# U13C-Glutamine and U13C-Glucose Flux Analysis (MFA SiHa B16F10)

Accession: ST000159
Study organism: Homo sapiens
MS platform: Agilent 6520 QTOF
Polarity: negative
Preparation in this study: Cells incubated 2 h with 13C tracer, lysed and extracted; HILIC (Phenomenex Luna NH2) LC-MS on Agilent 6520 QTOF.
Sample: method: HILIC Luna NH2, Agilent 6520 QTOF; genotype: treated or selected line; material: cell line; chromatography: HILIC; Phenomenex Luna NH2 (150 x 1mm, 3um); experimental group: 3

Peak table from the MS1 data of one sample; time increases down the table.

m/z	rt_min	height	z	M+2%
1030.014	20.09	1.9e3	-	-
255.233	20.09	1.4e3	-	-
432.825	20.09	1.3e3	-	-
308.882	20.10	1.6e3	-	-
252.861	20.10	1.2e3	-	-
250.870	20.12	1.8e3	-	-
254.959	20.12	1.6e3	-	-
423.993	20.12	1.3e3	-	-
557.888	20.14	3.2e3	-	-
322.045	20.14	1.9e3	-	-
413.826	20.14	1.6e3	-	-
273.883	20.14	1.3e3	-	-
705.989	20.15	4.2e3	-	-
195.908	20.15	2.0e3	-	-
518.929	20.17	1.5e3	-	-
503.960	20.19	3.3e3	-	-
541.924	20.19	2.8e3	-	-
416.870	20.19	1.6e3	-	-
871.300	20.19	1.2e3	-	-
330.996	20.20	1.7e3	-	-
431.833	20.20	1.3e3	-	-
412.067	20.20	1.2e3	-	-
382.550	20.22	3.3e3	2	-
413.068	20.22	3.1e3	2	-
436.969	20.22	2.5e3	1	33
407.021	20.22	2.1e3	-	-
356.992	20.22	1.9e3	-	-
413.854	20.22	1.8e3	-	-
594.777	20.22	1.2e3	-	-
432.829	20.22	1.2e3	-	-
440.542	20.24	2.7e3	-	-
272.087	20.24	2.1e3	-	-
264.007	20.24	1.9e3	-	-
421.555	20.24	1.8e3	-	-
441.037	20.24	1.6e3	-	-
516.524	20.24	1.2e3	-	-
253.021	20.25	2.4e3	-	-
177.033	20.25	1.5e3	-	-
486.984	20.27	4.3e3	-	-
312.984	20.27	2.9e3	-	-
546.945	20.27	2.3e3	-	-
176.894	20.27	1.8e3	-	-
693.728	20.27	1.6e3	2	-
535.083	20.27	1.2e3	-	-
445.966	20.29	2.2e3	-	-
276.877	20.29	2.0e3	-	-
252.921	20.29	2.0e3	-	-
479.535	20.29	1.9e3	-	-
468.533	20.29	1.5e3	-	-
403.555	20.29	1.2e3	-	-
429.541	20.30	3.1e3	1	-
983.000	20.32	4.7e3	-	-
705.989	20.32	3.7e3	-	-
563.894	20.32	2.7e3	-	-
141.016	20.32	2.1e3	-	-
406.007	20.32	1.8e3	-	-
1030.014	20.32	1.1e3	-	-
480.975	20.34	3.7e3	-	-
405.002	20.34	2.2e3	-	-
430.027	20.34	1.9e3	-	-
399.863	20.34	1.4e3	-	-
561.865	20.34	1.2e3	-	-
404.556	20.34	1.1e3	-	-
410.019	20.35	3.1e3	-	-
323.029	20.35	2.8e3	-	-
523.931	20.35	2.6e3	-	-
440.546	20.35	2.6e3	-	-
444.958	20.35	1.7e3	-	-
531.949	20.35	1.2e3	-	-
866.119	20.35	1.2e3	-	-
468.528	20.35	1.1e3	-	-
503.989	20.37	3.0e3	-	-
424.977	20.37	2.7e3	-	-
582.897	20.37	2.2e3	-	-
413.863	20.37	2.2e3	-	-
253.018	20.37	2.1e3	-	-
356.851	20.37	1.3e3	-	-
623.829	20.37	1.2e3	-	-
235.921	20.37	1.2e3	-	-
580.870	20.39	4.0e3	-	-
270.927	20.39	3.9e3	-	-
596.826	20.39	2.4e3	-	-
564.907	20.39	2.2e3	-	-
345.014	20.39	1.7e3	-	-
328.046	20.39	1.5e3	-	-
638.788	20.39	1.5e3	-	-
663.903	20.39	1.2e3	-	-
285.100	20.39	1.2e3	-	-
78.960	20.40	2.8e3	-	-
428.025	20.40	2.5e3	-	-
271.880	20.40	1.7e3	-	-
659.870	20.40	1.2e3	-	-
384.984	20.42	1.9e3	-	-
569.931	20.42	1.1e3	-	-
880.024	20.44	3.6e3	-	-
585.909	20.44	2.2e3	-	-
541.944	20.44	1.6e3	-	-
560.857	20.44	1.5e3	-	-
255.233	20.44	1.5e3	-	-
528.955	20.45	3.1e3	-	-
409.015	20.45	3.0e3	-	-
399.867	20.45	1.5e3	-	-
700.802	20.45	1.3e3	-	-
252.923	20.47	1.8e3	-	-
562.889	20.47	1.4e3	-	-
270.932	20.49	3.8e3	-	-
430.032	20.49	1.9e3	-	-
551.956	20.49	1.5e3	-	-
699.870	20.49	1.5e3	-	-
717.907	20.50	1.7e3	-	-
345.014	20.50	1.6e3	-	-
513.996	20.50	1.3e3	-	-
271.094	20.50	1.2e3	-	-
625.921	20.50	1.2e3	-	-
532.985	20.52	3.8e3	-	-
463.976	20.52	2.7e3	-	-
529.955	20.52	2.2e3	-	-
368.808	20.52	1.2e3	-	-
644.914	20.52	1.1e3	-	-
587.934	20.54	3.5e3	-	-
661.920	20.54	2.2e3	1	-
356.994	20.54	2.0e3	-	-
433.043	20.54	1.5e3	-	-
755.860	20.54	1.3e3	-	-
434.976	20.54	1.2e3	-	-
550.960	20.55	3.4e3	-	-
428.028	20.55	2.9e3	-	-
566.940	20.55	2.7e3	-	-
643.921	20.55	1.8e3	-	-
554.941	20.55	1.5e3	-	-
607.928	20.55	1.1e3	-	-
552.961	20.57	2.8e3	1	-
192.950	20.57	2.3e3	-	-
608.927	20.57	2.2e3	-	-
176.895	20.57	1.8e3	-	-
252.921	20.57	1.7e3	-	-
265.010	20.57	1.3e3	-	-
362.898	20.57	1.1e3	-	-
503.997	20.59	3.6e3	-	-
429.031	20.59	2.3e3	-	-
448.995	20.59	1.5e3	-	-
562.877	20.59	1.1e3	-	-
586.916	20.60	3.2e3	-	-
176.923	20.60	2.0e3	-	-
570.956	20.62	3.0e3	1	-
502.838	20.62	1.6e3	-	-
516.972	20.62	1.5e3	-	-
699.860	20.62	1.3e3	-	-
467.978	20.62	1.1e3	-	-
134.047	20.64	3.3e3	-	-
583.934	20.64	2.7e3	-	-
351.074	20.64	2.2e3	-	-
567.937	20.64	1.9e3	-	-
295.888	20.64	1.6e3	-	-
682.794	20.64	1.6e3	-	-
621.829	20.64	1.5e3	-	-
453.020	20.64	1.4e3	-	-
739.887	20.64	1.4e3	-	-
588.948	20.64	1.3e3	-	-
655.800	20.64	1.1e3	-	-
583.941	20.65	3.2e3	-	-
347.061	20.65	1.2e3	-	-
681.795	20.67	1.2e3	-	-
198.956	20.67	1.1e3	-	-
432.041	20.69	3.2e3	-	-
560.811	20.69	1.6e3	-	-
196.993	20.69	1.4e3	-	-
198.954	20.69	1.3e3	-	-
413.861	20.70	3.1e3	-	-
195.905	20.70	2.4e3	-	-
275.881	20.70	1.9e3	-	-
550.769	20.70	1.2e3	-	-
308.079	20.74	4.6e3	-	-
272.089	20.74	2.5e3	-	-
338.986	20.74	2.0e3	-	-
263.474	20.74	1.3e3	-	-
254.955	20.74	1.2e3	-	-
276.928	20.74	1.1e3	-	-
513.990	20.74	1.1e3	-	-
195.909	20.75	1.9e3	-	-
432.263	20.75	1.1e3	-	-
285.047	20.79	1.8e3	-	-
434.971	20.79	1.5e3	-	-
276.878	20.80	2.1e3	-	-
553.819	20.80	1.3e3	-	-
492.653	20.84	2.5e3	2	-
192.948	20.84	2.4e3	-	-
596.814	20.84	1.8e3	-	-
309.083	20.84	1.3e3	-	-
285.098	20.85	1.2e3	-	-
340.896	20.87	1.3e3	-	-
275.106	20.87	1.3e3	-	-
514.947	20.87	1.2e3	-	-
252.867	20.87	1.2e3	-	-
195.032	20.90	2.1e3	-	-
350.856	20.90	1.9e3	-	-
332.870	20.92	1.5e3	-	-
492.793	20.92	1.2e3	-	-
168.964	20.92	1.1e3	-	-
983.000	20.94	3.9e3	-	-
